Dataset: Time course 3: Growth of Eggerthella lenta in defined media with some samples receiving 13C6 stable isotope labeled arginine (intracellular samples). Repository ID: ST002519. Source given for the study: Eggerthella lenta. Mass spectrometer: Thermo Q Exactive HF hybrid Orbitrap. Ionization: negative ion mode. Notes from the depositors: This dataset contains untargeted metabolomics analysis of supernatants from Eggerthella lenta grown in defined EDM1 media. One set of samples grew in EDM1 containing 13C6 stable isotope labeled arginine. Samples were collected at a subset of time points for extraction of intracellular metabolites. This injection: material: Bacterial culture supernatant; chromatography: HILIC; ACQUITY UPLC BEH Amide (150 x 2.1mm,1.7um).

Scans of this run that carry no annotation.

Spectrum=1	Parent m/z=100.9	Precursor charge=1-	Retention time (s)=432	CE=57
Peak         mz           Int.
======================================
1            99.9         1
2            99.9         100
3            100.9        4
4            100.9        5

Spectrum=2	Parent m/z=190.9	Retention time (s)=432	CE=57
Peak         mz           Int.
======================================
1            59.0         3
2            87.9         22
3            102.9        100
4            103.9        18
5            123.9        26
6            146.9        6
7            146.9        54
8            162.9        6

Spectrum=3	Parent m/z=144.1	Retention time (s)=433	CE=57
Peak         mz           Int.
======================================
1            99.9         20
2            115.9        2
3            115.9        100
4            116.9        4
5            132.9        1
6            144.1        1

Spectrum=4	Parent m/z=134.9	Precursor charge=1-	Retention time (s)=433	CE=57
Peak         mz           Int.
======================================
1            99.9         19
2            100.9        1
3            134.9        9
4            134.9        100
5            134.9        2
6            134.9        1

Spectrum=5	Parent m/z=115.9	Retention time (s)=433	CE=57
Peak         mz           Int.
======================================
1            50.2         4
2            69.8         3
3            72.0         6
4            73.0         4
5            98.0         8
6            99.9         100
7            115.9        36

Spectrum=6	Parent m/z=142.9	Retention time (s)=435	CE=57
Peak         mz           Int.
======================================
1            50.3         8
2            53.4         7
3            55.8         6
4            79.6         7
5            92.1         8
6            97.9         18
7            99.9         33
8            109.6        8
9            113.9        100
10           132.8        9

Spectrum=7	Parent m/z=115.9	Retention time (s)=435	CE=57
Peak         mz           Int.
======================================
1            50.0         3
2            51.4         3
3            72.0         3
4            73.0         8
5            88.2         3
6            94.9         3
7            98.0         6
8            99.9         100
9            103.6        3
10           115.9        39
11           116.0        4

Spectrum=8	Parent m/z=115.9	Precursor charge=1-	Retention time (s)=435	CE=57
Peak         mz           Int.
======================================
1            53.8         3
2            56.2         3
3            56.7         3
4            57.3         3
5            58.4         3
6            59.4         3
7            68.8         3
8            71.2         3
9            72.0         6
10           73.0         6
11           98.0         5
12           99.9         100
13           104.9        3
14           115.9        42
15           116.0        5

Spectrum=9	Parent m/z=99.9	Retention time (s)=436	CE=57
Peak         mz           Int.
======================================
1            99.9         100
2            99.9         1

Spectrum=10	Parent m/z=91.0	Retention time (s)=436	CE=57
Peak         mz           Int.
======================================
1            50.9         87
2            52.9         100
3            68.4         91
4            69.4         100

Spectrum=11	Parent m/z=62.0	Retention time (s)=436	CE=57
Peak         mz           Int.
======================================
1            62.0         100

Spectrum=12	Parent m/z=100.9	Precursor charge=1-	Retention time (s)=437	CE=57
Peak         mz           Int.
======================================
1            99.9         100
2            99.9         1
3            100.9        4
4            100.9        3

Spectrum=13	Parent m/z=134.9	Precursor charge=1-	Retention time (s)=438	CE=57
Peak         mz           Int.
======================================
1            99.9         21
2            100.9        1
3            134.9        9
4            134.9        100
5            134.9        2

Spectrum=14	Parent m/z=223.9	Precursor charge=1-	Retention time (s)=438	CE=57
Peak         mz           Int.
======================================
1            51.6         2
2            62.0         5
3            73.9         3
4            93.6         2
5            99.9         20
6            145.9        2
7            171.8        2
8            175.9        17
9            177.9        100
10           179.9        11
11           193.9        6
12           194.9        11
13           223.8        7

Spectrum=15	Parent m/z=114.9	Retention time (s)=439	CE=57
Peak         mz           Int.
======================================
1            61.4         3
2            72.0         6
3            85.7         3
4            92.9         3
5            97.9         73
6            98.0         10
7            99.9         78
8            114.9        100

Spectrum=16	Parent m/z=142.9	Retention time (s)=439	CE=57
Peak         mz           Int.
======================================
1            54.6         8
2            55.1         8
3            69.5         8
4            72.9         7
5            97.9         21
6            99.9         42
7            103.4        7
8            113.9        100

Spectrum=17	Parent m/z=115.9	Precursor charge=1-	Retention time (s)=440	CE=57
Peak         mz           Int.
======================================
1            73.0         5
2            74.5         5
3            99.9         100
4            115.9        36

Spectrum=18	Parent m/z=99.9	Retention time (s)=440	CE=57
Peak         mz           Int.
======================================
1            99.9         100
2            99.9         1

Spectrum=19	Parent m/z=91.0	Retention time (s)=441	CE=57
Peak         mz           Int.
======================================
1            69.9         100
2            70.4         82
3            83.6         73
4            89.4         65

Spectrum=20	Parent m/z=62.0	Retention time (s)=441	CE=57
Peak         mz           Int.
======================================
1            62.0         100

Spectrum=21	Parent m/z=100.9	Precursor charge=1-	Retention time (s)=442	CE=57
Peak         mz           Int.
======================================
1            99.9         2
2            99.9         100
3            100.9        4
4            100.9        4

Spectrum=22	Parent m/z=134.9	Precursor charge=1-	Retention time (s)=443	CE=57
Peak         mz           Int.
======================================
1            84.0         1
2            99.9         21
3            100.9        1
4            134.9        9
5            134.9        100
6            134.9        1
7            134.9        1

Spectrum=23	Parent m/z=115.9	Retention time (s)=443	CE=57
Peak         mz           Int.
======================================
1            52.3         3
2            56.7         3
3            62.1         3
4            67.4         3
5            69.5         3
6            70.1         3
7            72.0         4
8            73.0         10
9            97.6         3
10           98.0         8
11           99.9         100
12           115.9        37

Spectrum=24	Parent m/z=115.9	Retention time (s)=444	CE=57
Peak         mz           Int.
======================================
1            53.5         3
2            70.0         3
3            72.0         7
4            73.0         12
5            73.4         3
6            97.1         3
7            98.0         9
8            99.9         100
9            115.9        51
10           116.0        6

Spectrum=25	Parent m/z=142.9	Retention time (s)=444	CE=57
Peak         mz           Int.
======================================
1            51.9         8
2            54.4         9
3            66.6         10
4            67.2         10
5            97.9         18
6            99.9         33
7            104.3        10
8            113.9        100
9            142.9        11

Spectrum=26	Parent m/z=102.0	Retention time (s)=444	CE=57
Peak         mz           Int.
======================================
1            99.9         46
2            101.9        100
3            102.0        13

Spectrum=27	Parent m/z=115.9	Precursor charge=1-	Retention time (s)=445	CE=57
Peak         mz           Int.
======================================
1            51.5         4
2            51.8         4
3            53.6         4
4            60.7         4
5            72.0         6
6            73.0         9
7            81.5         5
8            93.8         4
9            98.0         8
10           99.9         100
11           104.9        4
12           115.9        44
13           116.0        8

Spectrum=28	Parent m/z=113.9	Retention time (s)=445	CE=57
Peak         mz           Int.
======================================
1            50.8         8
2            85.3         8
3            88.8         9
4            90.7         10
5            95.4         8
6            97.9         100
7            99.1         9
8            108.1        8
9            113.9        43

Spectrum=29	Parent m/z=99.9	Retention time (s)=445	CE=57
Peak         mz           Int.
======================================
1            99.9         100

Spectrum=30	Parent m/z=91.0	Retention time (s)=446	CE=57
Peak         mz           Int.
======================================
1            56.8         98
2            79.6         100

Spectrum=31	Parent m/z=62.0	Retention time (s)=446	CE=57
Peak         mz           Int.
======================================
1            62.0         100

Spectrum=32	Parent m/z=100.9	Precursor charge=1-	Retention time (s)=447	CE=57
Peak         mz           Int.
======================================
1            99.9         100
2            99.9         1
3            100.9        4
4            100.9        3

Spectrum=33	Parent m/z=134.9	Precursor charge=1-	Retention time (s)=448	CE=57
Peak         mz           Int.
======================================
1            99.9         21
2            100.9        1
3            134.9        8
4            134.9        100
5            134.9        2

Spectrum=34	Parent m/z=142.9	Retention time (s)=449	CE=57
Peak         mz           Int.
======================================
1            52.5         9
2            60.6         9
3            62.4         8
4            64.4         10
5            94.6         9
6            97.9         15
7            99.9         39
8            113.9        100

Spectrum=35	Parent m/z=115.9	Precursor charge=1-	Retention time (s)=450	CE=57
Peak         mz           Int.
======================================
1            72.0         5
2            73.0         5
3            75.8         3
4            98.0         8
5            99.9         100
6            115.9        39
7            116.0        4

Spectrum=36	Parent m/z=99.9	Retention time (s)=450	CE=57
Peak         mz           Int.
======================================
1            99.9         100
2            99.9         1

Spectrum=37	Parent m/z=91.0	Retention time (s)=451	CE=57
Peak         mz           Int.
======================================
1            74.4         100
2            75.8         97

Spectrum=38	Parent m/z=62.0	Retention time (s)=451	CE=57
Peak         mz           Int.
======================================
1            62.0         100

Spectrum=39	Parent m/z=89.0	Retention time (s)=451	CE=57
Peak         mz           Int.
======================================
1            75.8         17
2            89.0         100

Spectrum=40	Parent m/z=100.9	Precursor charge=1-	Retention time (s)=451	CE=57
Peak         mz           Int.
======================================
1            99.9         100
2            100.9        5
3            100.9        5

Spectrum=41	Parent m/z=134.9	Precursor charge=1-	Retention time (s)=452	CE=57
Peak         mz           Int.
======================================
1            99.9         26
2            100.9        1
3            134.9        7
4            134.9        100
5            134.9        2

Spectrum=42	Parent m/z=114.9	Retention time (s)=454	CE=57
Peak         mz           Int.
======================================
1            66.1         2
2            72.0         3
3            76.0         2
4            89.1         2
5            94.8         2
6            97.9         59
7            98.0         7
8            99.9         41
9            104.9        3
10           114.9        100

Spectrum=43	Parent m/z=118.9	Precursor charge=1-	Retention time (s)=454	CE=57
Peak         mz           Int.
======================================
1            73.0         2
2            99.9         15
3            101.9        24
4            109.7        2
5            116.6        2
6            118.9        2
7            118.9        100
8            119.0        2
9            119.0        3

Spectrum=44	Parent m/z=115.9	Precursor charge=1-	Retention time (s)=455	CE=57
Peak         mz           Int.
======================================
1            51.2         3
2            73.0         7
3            87.0         3
4            97.5         3
5            98.0         6
6            99.9         100
7            113.2        3
8            115.9        19

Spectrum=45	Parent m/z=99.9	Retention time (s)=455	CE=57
Peak         mz           Int.
======================================
1            99.9         100
2            99.9         2

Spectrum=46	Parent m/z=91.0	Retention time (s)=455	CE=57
Peak         mz           Int.
======================================
1            50.9         94
2            51.0         76
3            55.9         96
4            57.7         100
5            59.7         96

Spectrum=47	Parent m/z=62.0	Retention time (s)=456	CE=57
Peak         mz           Int.
======================================
1            62.0         100

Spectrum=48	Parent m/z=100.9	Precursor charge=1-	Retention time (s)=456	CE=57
Peak         mz           Int.
======================================
1            99.9         1
2            99.9         100
3            100.9        4
4            100.9        2

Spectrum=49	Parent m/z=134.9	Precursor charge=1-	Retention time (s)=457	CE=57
Peak         mz           Int.
======================================
1            66.9         1
2            75.1         1
3            77.9         1
4            99.9         1
5            99.9         22
6            111.4        1
7            134.9        9
8            134.9        100
9            134.9        1

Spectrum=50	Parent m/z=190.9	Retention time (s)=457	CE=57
Peak         mz           Int.
======================================
1            71.6         3
2            77.3         3
3            87.9         19
4            90.4         3
5            102.9        100
6            103.9        22
7            105.9        6
8            119.5        4
9            123.9        17
10           146.9        8
11           146.9        55
12           162.9        6

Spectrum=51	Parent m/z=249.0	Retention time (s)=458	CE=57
Peak         mz           Int.
======================================
1            54.2         3
2            75.1         4
3            113.0        100
4            179.4        4
5            218.7        8

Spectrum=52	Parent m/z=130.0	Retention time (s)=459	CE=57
Peak         mz           Int.
======================================
1            50.6         6
2            62.0         100
3            69.7         6
4            75.9         7
5            76.0         6
6            86.1         13
7            99.9         78
8            108.9        6
9            115.9        27
10           116.9        23
11           117.8        6
12           118.4        7
13           126.5        6
14           130.1        16

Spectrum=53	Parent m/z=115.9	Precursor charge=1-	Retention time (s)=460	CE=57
Peak         mz           Int.
======================================
1            51.1         6
2            59.1         4
3            72.0         7
4            73.0         12
5            75.1         5
6            78.8         5
7            81.0         5
8            82.2         5
9            88.2         4
10           98.0         12
11           99.9         100
12           104.9        5
13           115.9        38
14           116.0        7

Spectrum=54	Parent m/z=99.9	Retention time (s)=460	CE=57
Peak         mz           Int.
======================================
1            99.9         1
2            99.9         100

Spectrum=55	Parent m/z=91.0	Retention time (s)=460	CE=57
Peak         mz           Int.
======================================
1            76.5         100

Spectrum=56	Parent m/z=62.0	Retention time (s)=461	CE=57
Peak         mz           Int.
======================================
1            62.0         100

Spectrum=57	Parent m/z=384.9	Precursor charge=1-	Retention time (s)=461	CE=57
Peak         mz           Int.
======================================
1            57.3         3
2            69.1         3
3            76.8         3
4            106.7        3
5            109.4        3
6            113.0        100
7            137.9        3
8            181.0        14
9            249.0        9
10           373.2        3

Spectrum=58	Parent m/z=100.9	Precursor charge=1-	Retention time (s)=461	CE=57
Peak         mz           Int.
======================================
1            99.9         100
2            100.9        4
3            100.9        2

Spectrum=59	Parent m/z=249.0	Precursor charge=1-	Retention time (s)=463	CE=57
Peak         mz           Int.
======================================
1            58.7         2
2            59.1         2
3            83.9         2
4            84.0         2
5            84.8         2
6            84.8         2
7            90.8         2
8            106.1        2
9            108.7        2
10           113.0        100
11           115.9        2
12           134.4        2
13           167.7        2
14           176.7        2
15           181.0        2
16           222.6        2

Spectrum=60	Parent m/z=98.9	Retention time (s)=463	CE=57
Peak         mz           Int.
======================================
1            54.2         29
2            62.6         27
3            64.2         28
4            97.0         28
5            98.9         68
6            98.9         100

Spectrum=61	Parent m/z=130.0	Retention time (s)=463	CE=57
Peak         mz           Int.
======================================
1            62.0         100
2            86.1         10
3            88.0         7
4            99.9         100
5            100.9        9
6            112.0        5
7            115.9        42
8            116.9        21
9            130.1        6
10           130.1        15

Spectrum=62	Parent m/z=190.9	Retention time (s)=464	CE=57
Peak         mz           Int.
======================================
1            50.5         3
2            71.2         4
3            76.8         4
4            87.9         23
5            102.9        100
6            103.9        18
7            104.9        4
8            123.9        23
9            146.9        5
10           146.9        50
11           150.2        4
12           162.9        3
13           170.3        3

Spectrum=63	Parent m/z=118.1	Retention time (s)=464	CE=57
Peak         mz           Int.
======================================
1            52.9         4
2            54.1         4
3            54.9         4
4            57.3         4
5            61.6         3
6            64.2         4
7            65.4         3
8            72.0         6
9            74.0         9
10           74.0         7
11           99.9         7
12           100.9        78
13           101.9        6
14           117.9        100
15           118.0        5

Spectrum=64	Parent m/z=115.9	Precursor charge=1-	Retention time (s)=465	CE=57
Peak         mz           Int.
======================================
1            53.3         5
2            58.6         5
3            59.0         6
4            62.7         5
5            69.5         4
6            70.0         5
7            72.0         14
8            73.0         21
9            88.0         5
10           88.2         5
11           92.4         4
12           98.0         25
13           98.3         5
14           99.9         100
15           115.9        45
16           116.0        5
17           116.0        11

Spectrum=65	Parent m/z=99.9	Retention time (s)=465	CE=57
Peak         mz           Int.
======================================
1            99.9         100
2            99.9         2

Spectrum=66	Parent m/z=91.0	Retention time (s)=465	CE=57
Peak         mz           Int.
======================================
1            50.1         100

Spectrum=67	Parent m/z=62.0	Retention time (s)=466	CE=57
Peak         mz           Int.
======================================
1            62.0         100

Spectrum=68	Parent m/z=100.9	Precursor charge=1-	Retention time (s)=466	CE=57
Peak         mz           Int.
======================================
1            99.9         1
2            99.9         100
3            100.9        4
4            100.9        2

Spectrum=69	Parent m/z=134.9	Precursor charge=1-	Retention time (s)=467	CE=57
Peak         mz           Int.
======================================
1            53.9         1
2            55.3         1
3            87.5         1
4            88.6         1
5            99.9         19
6            100.9        1
7            103.7        1
8            134.9        33
9            134.9        100
10           134.9        2

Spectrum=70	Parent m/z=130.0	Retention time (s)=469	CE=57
Peak         mz           Int.
======================================
1            50.3         4
2            50.3         5
3            62.0         77
4            86.1         12
5            99.9         100
6            100.9        7
7            105.0        5
8            112.0        8
9            112.6        5
10           115.9        45
11           116.9        22
12           124.5        6
13           130.1        31

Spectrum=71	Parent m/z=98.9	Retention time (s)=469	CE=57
Peak         mz           Int.
======================================
1            58.5         19
2            63.6         17
3            98.9         37
4            98.9         100
5            99.0         23

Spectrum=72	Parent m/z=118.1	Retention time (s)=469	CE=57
Peak         mz           Int.
======================================
1            72.0         4
2            74.0         6
3            74.0         5
4            96.6         2
5            99.9         6
6            100.9        63
7            101.9        8
8            112.9        3
9            117.9        100
10           118.0        4

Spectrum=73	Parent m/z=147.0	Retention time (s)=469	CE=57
Peak         mz           Int.
======================================
1            62.0         100
2            87.9         3
3            90.9         1
4            93.2         1
5            102.9        5
6            105.9        1
7            117.9        3
8            123.9        5

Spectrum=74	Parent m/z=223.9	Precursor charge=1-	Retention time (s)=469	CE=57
Peak         mz           Int.
======================================
1            62.0         3
2            76.7         3
3            93.3         3
4            98.1         3
5            99.9         17
6            134.7        3
7            175.9        13
8            177.9        100
9            178.9        5
10           179.9        11
11           192.0        3
12           193.9        8
13           194.9        12
14           223.8        4
